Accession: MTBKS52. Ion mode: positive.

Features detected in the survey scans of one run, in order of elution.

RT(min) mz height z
15.03 182.189 1.7e1 -
15.03 113.969 1.4e1 -
15.03 101.962 1.2e1 -
15.04 100.959 2.7e1 -
15.04 592.582 2.4e1 -
15.04 158.967 1.9e1 -
15.04 102.126 9.1e0 -
15.05 578.555 2.9e1 -
15.05 520.488 2.6e1 -
15.06 245.882 5.0e1 -
15.06 494.469 2.5e1 -
15.06 608.595 2.4e1 -
15.06 549.519 1.4e1 -
15.06 625.628 1.1e1 -
15.06 456.443 9.3e0 -
15.07 378.349 9.1e0 -
15.08 576.528 2.6e1 -
15.08 540.184 2.5e1 -
15.08 110.018 2.4e1 -
15.08 313.907 1.8e1 -
15.08 553.529 1.6e1 -
15.08 690.677 1.3e1 -
15.08 685.134 1.3e1 -
15.08 687.124 1.2e1 -
15.09 540.543 2.7e1 -
15.09 526.533 2.6e1 -
15.09 494.809 1.9e1 -
15.09 605.558 1.4e1 -
15.09 556.568 1.1e1 -
15.09 223.990 3.7e1 -
15.09 596.600 2.4e1 -
15.09 603.557 1.4e1 -
15.09 638.655 1.3e1 -
15.09 111.276 1.1e1 -
15.10 448.256 3.5e1 -
15.10 574.524 2.1e1 -
15.10 336.320 1.9e1 -
15.10 578.194 1.7e1 -
15.10 589.535 1.4e1 -
15.10 716.685 1.2e1 -
15.11 622.614 2.7e1 -
15.11 496.485 2.0e1 -
15.11 445.310 8.1e0 -
15.12 524.508 3.4e1 -
15.12 686.664 1.2e1 -
15.13 541.188 4.6e1 -
15.13 580.575 3.6e1 -
15.13 576.540 2.8e1 -
15.13 146.984 2.5e1 -
15.13 630.583 2.4e1 -
15.13 484.478 2.3e1 -
15.13 125.974 1.5e1 -
15.13 314.277 1.4e1 -
15.13 285.913 1.3e1 -
15.13 201.984 9.1e0 -
15.13 500.514 9.1e0 -
15.14 223.991 4.9e1 -
15.14 560.516 2.8e1 -
15.14 590.568 2.7e1 -
15.14 610.619 2.4e1 -
15.14 674.662 2.3e1 -
15.14 158.972 1.7e1 -
15.14 539.532 1.5e1 -
15.14 600.537 1.4e1 -
15.14 525.525 1.3e1 -
15.14 183.964 1.3e1 -
15.14 124.964 1.2e1 -
15.14 245.878 5.1e1 -
15.14 101.507 3.5e1 -
15.14 538.519 2.8e1 -
15.14 241.885 1.6e1 -
15.14 207.020 1.4e1 -
15.14 647.622 1.3e1 -
15.15 507.263 4.5e1 -
15.15 142.990 4.3e1 -
15.15 506.252 2.5e1 -
15.15 664.662 1.4e1 -
15.15 690.684 1.1e1 -
15.16 566.556 3.8e1 -
15.16 632.596 3.0e1 -
15.16 595.601 1.9e1 -
15.16 625.643 1.2e1 -
15.17 453.782 4.9e1 -
15.17 550.531 4.3e1 -
15.17 117.958 2.9e1 -
15.17 494.470 2.8e1 -
15.17 634.611 2.5e1 -
15.17 313.909 1.8e1 -
15.17 102.506 1.6e1 -
15.18 165.992 4.8e1 -
15.18 114.016 3.2e1 -
15.18 568.562 2.6e1 -
15.18 113.963 1.5e1 -
15.18 185.983 1.1e1 -
15.19 284.913 4.8e1 -
15.19 448.246 2.5e1 -
15.19 633.603 2.2e1 -
15.19 619.579 1.8e1 -
15.19 101.965 1.7e1 -
15.20 588.545 2.3e1 -
